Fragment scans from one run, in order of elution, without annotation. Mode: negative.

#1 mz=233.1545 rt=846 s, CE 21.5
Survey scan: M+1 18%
Product m/z|RA
233.1542|100
159.0650|2
83.0486|1
97.0644|1
188.9419|1
53.0104|1

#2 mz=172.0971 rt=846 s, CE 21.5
Product m/z|RA
172.0971|100
111.0802|92
128.0786|12
59.0122|8
114.1191|8
67.0262|6

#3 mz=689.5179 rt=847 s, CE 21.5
Product m/z|RA
158.9744|100
253.2172|69
254.2206|54
115.9194|42
255.2330|24
100.9322|16
256.2360|14
453.2812|6
452.2786|5
140.0104|3
219.1467|2

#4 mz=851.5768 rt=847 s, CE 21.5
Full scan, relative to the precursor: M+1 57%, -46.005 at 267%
Product m/z|RA
163.0325|100
805.5719|11
585.2184|3
444.2288|2
261.1498|2

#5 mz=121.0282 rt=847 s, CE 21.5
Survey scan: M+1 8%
Product m/z|RA
121.0282|100
70.4063|11
70.4020|9
94.0285|7
78.1080|3
82.8249|2
52.4357|2
54.3193|2

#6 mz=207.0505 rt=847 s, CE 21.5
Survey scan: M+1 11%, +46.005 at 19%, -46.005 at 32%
Product m/z|RA
69.9107|100
162.9821|63
161.0441|36
69.9065|25
162.8922|20
164.8944|11
170.8043|11

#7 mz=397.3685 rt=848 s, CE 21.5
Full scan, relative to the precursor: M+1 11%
Product m/z|RA
397.3687|100
163.0326|12
280.0910|2
302.6956|2
285.1831|2

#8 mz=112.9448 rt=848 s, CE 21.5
Product m/z|RA
68.9943|100

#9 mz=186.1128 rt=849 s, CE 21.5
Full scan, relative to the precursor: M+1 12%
Product m/z|RA
186.1128|100
125.0960|61
158.8919|3
143.1059|3
97.0645|2
59.0124|2
142.1219|2
121.8321|2
100.9664|2
108.1437|2

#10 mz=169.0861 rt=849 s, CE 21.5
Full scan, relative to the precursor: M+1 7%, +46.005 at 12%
Product m/z|RA
125.0959|100
169.0861|41
125.0595|13
71.0488|9
123.0802|5
77.9139|4

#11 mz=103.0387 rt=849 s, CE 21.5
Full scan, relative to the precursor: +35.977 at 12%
Product m/z|RA
57.0332|100
103.0387|35
59.0486|17

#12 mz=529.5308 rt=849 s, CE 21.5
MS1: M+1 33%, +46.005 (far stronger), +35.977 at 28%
Product m/z|RA
529.5330|100
266.2489|13
499.5219|6
270.2819|5
240.2332|4
244.2664|4
241.2173|3
497.5069|3
282.2446|3
223.2060|2
481.5136|1
305.3189|1

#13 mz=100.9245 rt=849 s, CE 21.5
Product m/z|RA
100.9322|100
100.9246|34
99.9244|33
101.0230|3
100.9028|1

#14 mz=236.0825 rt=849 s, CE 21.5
Product m/z|RA
178.0403|100
176.0240|72
103.9188|24
91.9297|21
174.0092|21
145.9294|17
236.0850|17
107.9254|14
82.0210|13

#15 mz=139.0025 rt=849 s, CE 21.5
Product m/z|RA
68.9705|100
68.9747|72
139.0026|31
111.0076|21
73.0526|6

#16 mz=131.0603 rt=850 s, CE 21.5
Product m/z|RA
131.0604|100
87.0436|18
113.9245|11
85.0646|7
99.9244|3
113.0230|2
59.0124|2
90.0232|2

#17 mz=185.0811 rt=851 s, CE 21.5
Product m/z|RA
141.0910|100
185.0813|66
125.0958|36
156.8936|31
140.8988|25
123.0798|10
97.0644|9
59.0123|7
161.9597|7
99.0802|7
68.9708|6

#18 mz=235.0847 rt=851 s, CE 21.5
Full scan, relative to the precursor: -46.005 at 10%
Product m/z|RA
145.0160|100
90.9323|43
146.9584|38
173.0103|36
103.9185|32
128.9843|31
190.9265|26

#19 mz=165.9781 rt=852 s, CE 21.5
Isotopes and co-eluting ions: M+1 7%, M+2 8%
Product m/z|RA
165.9781|100
134.0056|1
57.9745|1

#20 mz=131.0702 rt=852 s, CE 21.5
Product m/z|RA
68.9363|100
87.0437|25
131.0700|23
113.9248|18
85.0643|10
99.9243|9
95.8616|3
51.9399|3
78.8911|3

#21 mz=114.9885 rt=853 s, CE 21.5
Product m/z|RA
99.9243|100
68.9942|45
97.9297|10
98.0232|8
71.0486|5

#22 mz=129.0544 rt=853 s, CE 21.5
Product m/z|RA
85.0281|100
129.0547|35
101.0230|34
99.9245|31
121.9914|21

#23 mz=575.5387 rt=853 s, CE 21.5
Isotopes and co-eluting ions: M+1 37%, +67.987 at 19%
Product m/z|RA
529.5329|100

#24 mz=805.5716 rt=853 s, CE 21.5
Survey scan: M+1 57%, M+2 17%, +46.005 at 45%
Product m/z|RA
163.0325|100
805.5717|3

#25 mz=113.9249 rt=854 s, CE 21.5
Product m/z|RA
68.9943|100
69.9976|92
113.9249|90
97.9298|7
59.0487|4

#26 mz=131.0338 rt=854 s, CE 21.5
Product m/z|RA
87.0437|100
113.9249|82
131.0337|43
85.0645|40
99.9244|26
100.9412|11

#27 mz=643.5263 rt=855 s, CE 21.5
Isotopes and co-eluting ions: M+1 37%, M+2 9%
Product m/z|RA
112.9842|100
68.9942|12

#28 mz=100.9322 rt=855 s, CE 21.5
Product m/z|RA
100.9321|100
78.0732|1

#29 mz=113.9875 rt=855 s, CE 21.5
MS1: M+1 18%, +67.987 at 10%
Product m/z|RA
68.9943|100
69.9976|87
113.9877|21
97.9299|14
59.0486|5
57.0329|3
59.9839|3

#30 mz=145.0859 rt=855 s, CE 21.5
Product m/z|RA
115.9194|100
100.9322|40
116.9194|11
83.0487|9
101.0596|9
99.9243|6
145.0861|6
99.0800|4
101.9322|4
116.9271|4

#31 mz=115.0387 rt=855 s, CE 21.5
Product m/z|RA
99.9244|100
68.9943|38
97.9299|10
115.0387|5
71.0487|4
89.8918|3

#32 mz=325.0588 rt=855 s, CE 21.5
Product m/z|RA
325.0589|100
162.0248|30
163.0327|15
115.0029|3
105.9705|2
68.0694|2

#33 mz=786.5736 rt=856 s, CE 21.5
Product m/z|RA
279.2330|100
740.5730|50
255.2327|28
560.5056|12
89.0230|9
578.5174|6
119.0337|5
524.3020|5
179.0550|4
101.0233|3
279.2648|2
59.0123|2
269.2481|2

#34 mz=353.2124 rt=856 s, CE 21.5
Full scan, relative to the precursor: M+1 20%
Product m/z|RA
353.2125|100
281.7050|3
198.0309|3
307.2023|3
347.7867|3
247.1853|3
289.8313|2
56.0032|2
341.1039|2

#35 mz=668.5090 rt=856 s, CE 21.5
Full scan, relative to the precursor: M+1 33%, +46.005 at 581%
Product m/z|RA
112.9843|100
68.9943|12

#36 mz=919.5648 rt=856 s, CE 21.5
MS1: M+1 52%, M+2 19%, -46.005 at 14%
Product m/z|RA
112.9842|100
68.9942|18

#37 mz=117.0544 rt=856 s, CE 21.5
Product m/z|RA
99.9244|100
73.0280|16
100.9246|14

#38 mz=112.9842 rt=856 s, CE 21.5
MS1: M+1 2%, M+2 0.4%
Product m/z|RA
68.9943|100
112.9842|10

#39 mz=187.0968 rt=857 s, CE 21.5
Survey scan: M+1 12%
Product m/z|RA
187.0969|100
125.0959|49
159.8925|10
158.8924|5
143.8978|4
126.0993|4
142.8969|3
169.0861|2
143.0700|1
115.9193|1
125.0598|1

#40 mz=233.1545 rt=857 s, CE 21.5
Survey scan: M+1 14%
Product m/z|RA
233.1542|100
159.0647|2
83.0486|1
188.9425|1
97.0644|1
158.9321|1
105.8906|1

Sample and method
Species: Solanum lycopersicum
MS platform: Thermo Q Exactive Plus Orbitrap
Preparation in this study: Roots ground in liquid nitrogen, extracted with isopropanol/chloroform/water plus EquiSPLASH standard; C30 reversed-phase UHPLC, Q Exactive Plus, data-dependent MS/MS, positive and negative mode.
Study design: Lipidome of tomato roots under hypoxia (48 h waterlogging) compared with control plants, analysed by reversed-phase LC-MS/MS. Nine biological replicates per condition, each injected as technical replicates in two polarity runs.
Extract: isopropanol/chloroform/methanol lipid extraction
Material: roots
Treatment: control (no waterlogging)
Method: C30 reversed phase, negative mode
Strain: Moneymaker
Project: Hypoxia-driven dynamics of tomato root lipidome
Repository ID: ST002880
